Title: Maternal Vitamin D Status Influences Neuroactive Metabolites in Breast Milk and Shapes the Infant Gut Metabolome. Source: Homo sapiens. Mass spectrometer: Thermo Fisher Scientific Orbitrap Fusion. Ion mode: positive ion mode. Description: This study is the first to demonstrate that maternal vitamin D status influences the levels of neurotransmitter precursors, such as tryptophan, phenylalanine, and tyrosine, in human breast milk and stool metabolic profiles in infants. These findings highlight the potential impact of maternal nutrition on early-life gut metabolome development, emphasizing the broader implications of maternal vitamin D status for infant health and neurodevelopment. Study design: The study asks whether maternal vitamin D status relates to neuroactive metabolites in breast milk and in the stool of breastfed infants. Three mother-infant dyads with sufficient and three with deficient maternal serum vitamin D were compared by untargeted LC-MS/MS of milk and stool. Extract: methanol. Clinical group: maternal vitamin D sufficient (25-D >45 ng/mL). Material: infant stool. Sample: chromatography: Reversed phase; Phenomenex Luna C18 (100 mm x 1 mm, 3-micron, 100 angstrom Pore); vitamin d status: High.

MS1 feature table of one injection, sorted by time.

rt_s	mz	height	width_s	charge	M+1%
1290	147.0652	8.1e4	477	-	-
1290	430.8879	1.5e4	11	-	-
1290	285.9324	2.2e4	10	-	-
1291	251.1278	1.9e4	14	-	-
1292	284.9339	2.0e4	10	-	-
1292	129.0546	1.1e5	8	-	-
1293	371.3005	7.1e4	5	1	21
1294	124.0870	8.5e4	244	-	-
1295	129.0546	1.0e5	4	-	-
1295	200.2009	2.7e4	20	-	-
1296	211.1693	3.2e4	32	1	18
1299	129.0546	1.1e5	7	-	-
1299	234.1852	2.4e4	11	-	-
1300	315.1954	2.6e4	12	-	-
1300	372.3040	1.5e4	5	-	-
1303	371.3005	6.7e4	4	-	-
1303	124.0870	8.6e4	13	-	-
1303	200.9724	4.9e4	890	-	-
1304	284.9108	2.8e4	106	-	-
1305	165.9829	2.8e4	15	-	-
1305	371.3005	6.4e4	2	1	22
1306	129.0546	1.1e5	6	-	-
1306	474.4301	1.7e4	11	1	47
1307	149.0233	1.2e5	15	-	-
1308	167.0339	4.9e4	10	1	9
1308	413.3736	4.5e4	10	-	-
1309	112.0180	1.1e5	8	-	-
1309	371.2574	1.9e4	9	1	39
1309	279.1590	1.0e5	12	1	20
1311	371.3289	6.6e4	28	-	-
1311	129.0546	1.0e5	2	-	-
1312	112.0180	1.0e5	17	-	-
1313	129.0546	1.1e5	2	-	-
1314	371.3006	6.3e4	4	-	-
1314	511.2239	3.4e4	10	-	-
1314	455.2959	5.5e4	10	1	15
1314	328.3210	2.1e4	10	1	23
1315	124.0869	7.9e4	1	-	-
1315	296.1460	3.5e4	3	-	-
1316	496.3165	3.0e4	2	-	-
1316	371.3007	5.8e4	6	1	17
1318	415.4337	4.7e4	11	-	-
1318	306.1519	1.8e4	13	-	-
1320	518.3211	6.6e4	10	1	28
1320	522.7951	5.6e4	10	2	82
1320	515.3126	3.0e4	9	2	73
1320	595.2558	2.2e4	14	1	38
1320	373.2695	1.9e4	11	-	-
1320	524.2992	7.9e4	9	2	53
1320	298.6459	3.0e4	11	-	-
1320	124.0842	2.4e4	10	-	-
1320	184.1121	2.4e4	10	-	-
1320	331.2843	1.9e4	10	1	26
1320	288.1603	1.8e4	12	-	-
1320	124.0856	1.5e4	9	-	-
1321	267.6470	9.3e4	12	2	26
1322	499.3479	4.4e4	11	1	13
1322	295.6481	3.0e4	10	-	-
1322	523.7991	1.8e4	10	-	-
1323	298.1444	9.0e4	12	-	-
1323	276.6334	2.2e4	12	2	36
1323	297.6484	6.7e4	14	-	-
1324	129.0546	1.0e5	3	-	-
1324	371.3008	5.8e4	6	-	-
1324	542.4310	3.8e4	9	-	-
1325	371.3354	3.1e4	13	-	-
1325	221.1172	1.8e4	12	-	-
1325	496.3106	2.0e4	4	-	-
1325	215.1430	1.6e4	56	-	-
1326	233.1536	7.3e4	11	-	-
1326	277.1798	1.5e4	11	-	-
1326	496.3165	2.3e4	3	-	-
1326	295.2267	2.3e4	12	-	-
1326	543.4345	1.6e4	9	-	-
1327	371.3418	1.8e4	3	-	-
1329	129.0546	1.1e5	4	-	-
1329	484.4357	1.8e4	10	1	40
1330	371.3006	6.8e4	9	-	-
1330	287.2005	1.5e4	10	-	-
1332	255.2318	4.9e4	11	1	15
1332	327.0780	3.7e4	12	1	20
1334	371.2272	1.6e4	6	-	-
1334	129.0546	1.1e5	6	-	-
1335	371.3006	6.5e4	8	-	-
1336	219.1743	1.6e4	22	-	-
1338	129.0546	1.2e5	4	-	-
1339	212.0529	5.7e4	11	1	17
1340	410.3262	4.4e4	10	1	32
1340	481.2977	1.6e4	37	-	-
1340	566.3863	5.0e4	9	1	38
1342	265.2162	2.4e4	11	1	25
1342	268.1753	3.8e4	10	-	-
1344	289.1539	4.1e4	10	1	17
1344	312.2297	2.8e4	9	-	-
1344	211.1094	1.8e4	10	-	-
1347	371.3287	5.6e4	19	-	-
1347	371.3634	1.6e4	8	-	-
1348	279.2318	8.6e4	12	1	22
1348	343.2590	2.0e4	10	-	-
1348	389.3454	1.8e4	309	-	-
1349	147.0652	8.8e4	32	-	-
1349	350.1539	2.1e4	12	-	-
1349	557.4556	1.6e4	9	1	49
1349	479.2603	1.5e4	15	1	36
1352	129.0546	1.2e5	10	-	-
1352	147.0652	8.5e4	6	-	-
1352	371.3006	6.3e4	7	-	-
1352	271.2267	2.1e4	52	1	22
1353	204.1383	2.0e4	14	-	-
1353	440.3132	1.9e4	11	-	-
1354	371.3289	6.5e4	10	-	-
1358	209.1536	2.3e4	18	-	-
1358	480.3079	2.6e4	12	1	33
1359	371.3313	5.2e4	8	-	-
1359	371.3398	1.9e4	7	-	-
1360	129.0546	1.2e5	4	-	-
1360	357.3000	1.6e4	37	-	-
1361	439.3009	1.8e4	10	-	-
1361	236.1726	5.4e4	11	-	-
1363	438.2975	6.5e4	20	-	-
1363	249.1849	6.4e4	11	1	24
1363	607.4129	6.0e4	10	1	36
1363	365.1362	1.9e4	11	-	-
1363	343.1541	1.5e4	9	-	-
1364	388.3419	6.4e4	415	-	-
1364	480.3444	4.8e4	14	-	-
1364	147.0652	8.9e4	39	-	-
1366	371.3412	1.6e4	13	-	-
1367	371.3361	3.0e4	6	-	-
1367	371.3005	5.5e4	2	-	-
1368	303.2318	9.1e4	12	1	22
1368	371.3398	1.5e4	4	-	-
1368	257.1900	1.5e4	13	-	-
1370	129.0546	1.2e5	5	-	-
1370	372.3041	1.6e4	28	-	-
1370	371.3640	1.5e4	2	-	-
1373	308.2794	2.2e4	12	-	-
1373	371.3404	2.1e4	11	-	-
1373	313.2350	4.0e4	9	1	20
1373	291.2530	3.2e4	13	1	23
1374	221.1172	2.4e4	12	-	-
1374	294.2063	2.3e4	9	-	-
1375	129.0546	1.2e5	7	-	-
1375	247.2268	1.8e4	13	-	-
1375	335.2792	1.7e4	10	-	-
1376	471.2456	1.6e4	79	-	-
1377	522.3548	4.4e4	12	-	-
1377	203.1431	2.6e4	14	-	-
1377	464.8201	1.7e4	14	2	56
1377	371.3444	1.6e4	4	-	-
1378	112.0180	1.2e5	50	-	-
1378	371.3006	7.7e4	15	1	26
1378	195.1380	1.9e4	18	-	-
1380	614.8827	1.9e4	96	-	-
1382	165.9829	2.9e4	147	-	-
1382	179.1431	2.0e4	11	-	-
1382	371.3670	1.6e4	5	-	-
1383	317.2086	5.1e4	10	1	21
1383	371.2653	1.5e4	7	-	-
1384	188.9576	4.2e4	54	-	-
1384	355.2245	1.8e4	9	-	-
1385	129.0546	1.2e5	5	-	-
1386	343.2267	2.6e4	9	-	-
1386	285.2213	1.7e4	9	-	-
1387	325.2161	4.3e4	14	1	23
1387	368.2584	3.9e4	10	1	27
1388	129.0546	1.1e5	3	-	-
1389	371.2923	1.6e4	5	-	-
1390	372.3039	1.7e4	4	-	-
1391	614.3809	2.8e4	83	-	-
1395	129.0546	1.1e5	10	-	-
1395	372.3040	1.6e4	6	-	-
1396	163.0754	5.5e4	24	-	-
1397	383.2788	1.6e4	13	1	35
1397	273.2617	2.3e4	9	-	-
1397	471.8404	1.5e4	14	-	-
1397	319.2267	4.9e4	10	-	-
1397	227.1278	1.9e4	20	-	-
1397	444.3317	1.6e4	10	-	-
1398	510.3548	1.1e5	12	1	34
1398	272.2584	1.2e5	11	-	-
1398	405.2610	2.1e4	11	1	29
1398	400.3055	1.8e4	11	1	29
1399	371.3281	6.0e4	4	-	-
1399	356.2796	2.5e4	11	1	25
1399	361.2351	2.4e4	11	-	-
1399	301.2161	2.0e4	11	-	-
1400	183.1016	2.8e4	17	-	-
1400	147.0652	9.2e4	7	-	-
1401	371.2641	1.5e4	13	-	-
1402	263.2369	2.9e4	11	1	20
1402	278.2195	1.7e4	8	-	-
1403	371.3006	7.0e4	9	1	25
1403	317.2087	4.7e4	10	1	25
1403	343.1540	3.7e4	21	-	-
1403	358.2775	1.6e4	9	-	-
1404	277.2161	8.8e4	9	-	-
1404	372.3469	1.7e4	10	1	36
1404	366.1394	1.6e4	20	-	-
1404	281.2475	6.5e4	12	1	21
1405	371.2275	1.5e4	9	-	-
1405	365.1361	5.6e4	22	-	-
1408	129.0546	1.2e5	4	-	-
1409	421.2322	9.8e4	9	1	20
1409	467.2876	1.6e4	11	-	-
1409	321.2423	1.5e4	15	-	-
1409	371.3004	5.1e4	3	1	35
1410	327.2318	5.5e4	31	-	-
1410	444.3080	4.2e4	7	1	23
1410	512.4666	3.6e4	10	1	36
1410	472.3401	1.6e4	6	-	-
1411	285.2212	2.9e4	17	-	-
1412	344.2584	8.0e4	14	1	25
1412	269.2474	2.6e4	11	-	-
1412	377.1617	1.8e4	18	-	-
1413	129.0546	1.2e5	4	-	-
1413	371.3396	1.8e4	12	-	-
1413	427.3891	8.4e4	10	-	-
1415	124.0870	1.0e5	112	-	-
1415	255.1479	2.6e4	76	-	-
1415	428.3925	2.2e4	10	-	-
1415	434.3009	1.6e4	10	-	-
1416	129.0546	1.2e5	4	-	-
1417	313.2736	5.5e4	12	-	-
1417	275.1320	2.0e4	8	2	41
1417	475.3260	9.6e4	10	1	28
1417	295.6453	2.8e4	9	-	-
1417	510.3631	2.3e4	10	1	34
1418	493.3365	4.6e4	10	1	34
1418	371.3662	1.5e4	4	-	-
1418	371.3004	7.6e4	7	1	24
1418	515.3185	2.7e4	10	-	-
1419	273.1849	2.4e4	12	1	21
1420	213.1461	7.2e4	322	-	-
1421	371.3318	5.5e4	10	-	-
1423	351.0994	1.6e4	9	-	-
1423	358.2012	1.5e4	9	-	-
1424	129.0546	1.1e5	7	-	-
1424	371.2927	1.6e4	5	-	-
1424	371.3003	5.9e4	4	1	26
1425	205.0859	3.8e4	12	1	15
1425	147.0652	9.0e4	33	-	-
1425	599.2853	3.3e4	10	1	40
1426	335.1252	2.9e4	10	-	-
1427	305.2474	2.4e4	18	-	-
1428	129.0546	1.2e5	4	-	-
1429	371.3287	6.9e4	15	-	-
1429	286.2376	3.3e4	10	-	-
1429	412.3418	4.8e4	11	1	27
1430	111.5220	3.3e4	162	-	-
1430	129.0546	1.2e5	4	-	-
1430	372.3039	1.7e4	8	-	-
1431	434.3010	1.5e4	13	-	-
1432	113.0168	2.1e4	163	-	-
1435	129.0546	1.2e5	10	-	-
1435	286.9062	1.6e4	65	-	-
1435	124.0869	1.1e5	10	-	-
1436	371.3002	6.7e4	5	1	26
1436	186.2216	3.1e4	458	1	13
1436	482.3139	2.0e4	9	1	34
1436	434.3010	1.7e4	4	-	-
1437	100.5100	6.0e4	558	-	-
1438	141.9833	9.5e4	476	-	-
1438	147.0652	8.8e4	6	-	-
1439	371.3004	6.6e4	3	-	-
1440	124.0869	1.0e5	2	-	-
1441	143.9809	1.5e4	167	-	-
1441	371.3286	5.8e4	3	-	-
1442	273.1849	9.3e4	11	1	23
1443	482.3237	5.6e4	11	1	27
1443	153.9934	2.4e4	425	-	-
1443	357.2788	1.5e4	10	-	-
1444	371.3005	5.8e4	10	1	22
1444	147.0652	8.7e4	10	-	-
1445	284.9108	3.5e4	128	-	-
1446	361.2222	4.2e4	11	1	19
1446	321.2423	3.3e4	10	1	27
1446	383.2038	5.1e4	11	1	25
1448	313.2736	5.0e4	12	1	26
1448	129.0546	1.2e5	6	-	-
1448	599.2853	4.9e4	10	1	37
1448	515.3186	2.0e4	9	-	-
1449	301.1409	5.1e4	10	1	18
1449	303.1805	2.5e4	10	-	-
1449	539.2646	1.5e4	9	1	36
1449	475.3260	4.2e4	10	1	31
1449	510.3630	1.6e4	9	-	-
1450	295.6453	3.7e4	10	2	29
1451	205.0859	1.0e5	12	-	-
1452	206.0893	1.7e4	11	-	-
1453	209.0696	2.8e4	11	2	24
1453	562.5662	2.3e4	11	1	44
1453	371.3287	7.1e4	9	-	-
1454	409.2712	2.2e4	122	1	30
1455	434.3007	1.7e4	17	-	-
1456	129.0546	1.2e5	7	-	-
1456	339.1576	6.3e4	10	1	19
1456	495.3000	5.0e4	9	1	30
1456	383.3306	1.7e4	72	-	-
1456	174.9567	2.9e4	143	-	-
1457	147.0652	8.7e4	8	-	-
1458	341.1283	8.0e4	14	-	-
1458	341.1531	2.8e4	8	-	-
1459	223.9884	7.0e4	428	-	-
1460	371.3005	7.0e4	7	1	27
1460	124.0870	1.1e5	23	-	-
1460	147.0652	9.3e4	31	-	-
1460	371.3640	1.5e4	6	-	-
1461	144.9821	8.7e4	135	-	-
1462	165.9829	2.3e4	24	-	-
1463	129.0546	1.2e5	12	-	-
1463	112.0180	1.3e5	28	-	-
1464	434.3008	1.7e4	7	-	-
1465	371.3007	6.8e4	12	1	23
1465	379.2382	1.6e4	20	-	-
1467	228.2322	2.2e4	13	-	-
1467	434.3010	1.7e4	14	-	-
1467	371.3290	5.8e4	7	-	-
1468	327.2506	2.5e4	15	-	-
1469	273.2576	2.5e4	10	1	28
1469	580.5767	1.9e4	10	1	34
1470	297.2423	5.6e4	19	-	-
1470	371.3410	2.1e4	10	-	-
1471	124.0869	1.1e5	25	-	-
1471	129.0546	1.1e5	6	-	-
1471	484.3296	3.5e4	10	-	-
1471	279.2318	3.3e4	14	-	-
1471	341.2663	2.2e4	17	-	-
1472	336.3107	1.5e4	20	-	-
1473	371.3005	7.4e4	7	-	-
1473	290.1388	3.6e4	12	-	-
1474	305.2686	2.2e4	17	-	-
1474	291.1365	1.5e4	8	-	-
1475	309.6637	2.0e4	9	-	-
1476	309.6582	3.5e4	11	-	-
1476	281.6627	3.3e4	11	-	-
1476	312.1600	7.3e4	11	2	34
1476	310.1619	4.0e4	11	-	-
1477	552.3303	4.2e4	10	2	58
1477	550.8262	1.6e4	7	-	-
1477	371.3316	5.6e4	8	-	-
1477	320.1677	1.8e4	10	-	-
1478	290.6490	2.1e4	10	2	37
1478	527.3792	3.8e4	12	-	-
1478	319.2265	1.8e4	9	1	24
1478	131.0919	1.7e4	11	-	-
1478	310.6636	1.5e4	12	-	-
1479	546.3523	3.6e4	12	1	30
1479	551.3294	1.7e4	10	2	87
1479	129.0546	1.1e5	6	-	-
1479	553.3283	1.8e4	9	2	86
1481	321.2423	1.8e4	11	1	25
1481	371.3008	5.8e4	10	-	-
1481	524.3455	2.6e4	6	-	-
1481	590.4255	1.5e4	10	-	-
1483	440.7819	3.3e4	6	2	44
1483	357.3000	1.9e4	15	1	24
1484	129.0546	1.1e5	3	-	-
1486	417.3361	1.7e4	10	-	-
1487	283.2986	1.7e4	5	-	-
1488	283.2285	2.0e4	8	-	-
1488	349.2737	1.8e4	11	-	-
1488	285.2422	1.7e4	13	-	-
1488	434.3007	1.6e4	7	-	-
1489	371.3281	6.4e4	4	-	-
1489	395.2114	5.4e4	15	-	-
1489	301.2736	8.8e4	9	1	19
1489	241.2162	5.3e4	10	1	17
1489	163.1481	4.3e4	10	-	-
1489	135.1169	3.1e4	11	-	-
1489	199.2057	3.0e4	11	-	-
1489	396.2192	2.5e4	15	1	32
1489	205.1951	1.7e4	11	-	-
1489	125.0961	1.5e4	10	-	-
1490	199.1693	9.4e4	11	1	16
1490	227.2006	9.3e4	12	1	17
1490	171.1380	5.9e4	10	1	15
1490	195.1744	5.9e4	11	1	13
1490	181.1587	5.6e4	10	1	14
1490	209.1900	5.3e4	10	-	-
1490	167.1431	4.8e4	10	-	-
1490	177.1638	4.1e4	10	-	-
1490	323.2556	3.9e4	8	-	-
1490	149.1325	3.7e4	11	1	13
1490	191.1794	3.4e4	12	1	20
1490	623.5208	3.2e4	7	1	30
1490	437.2223	3.2e4	15	1	22
1490	118.0652	2.6e4	11	-	-
1490	223.2056	2.6e4	11	-	-
1490	318.3002	2.3e4	11	-	-
1490	380.2090	2.1e4	15	-	-
1490	129.0911	1.7e4	11	-	-
1490	213.1849	1.1e5	11	1	16
1490	371.3294	6.4e4	8	-	-
1491	185.1536	7.9e4	11	-	-
1491	283.2507	4.3e4	10	1	23
1491	157.1223	4.3e4	12	-	-
1491	153.1274	4.1e4	12	1	11
1491	604.5485	3.3e4	8	1	16
1491	143.1066	3.2e4	12	-	-
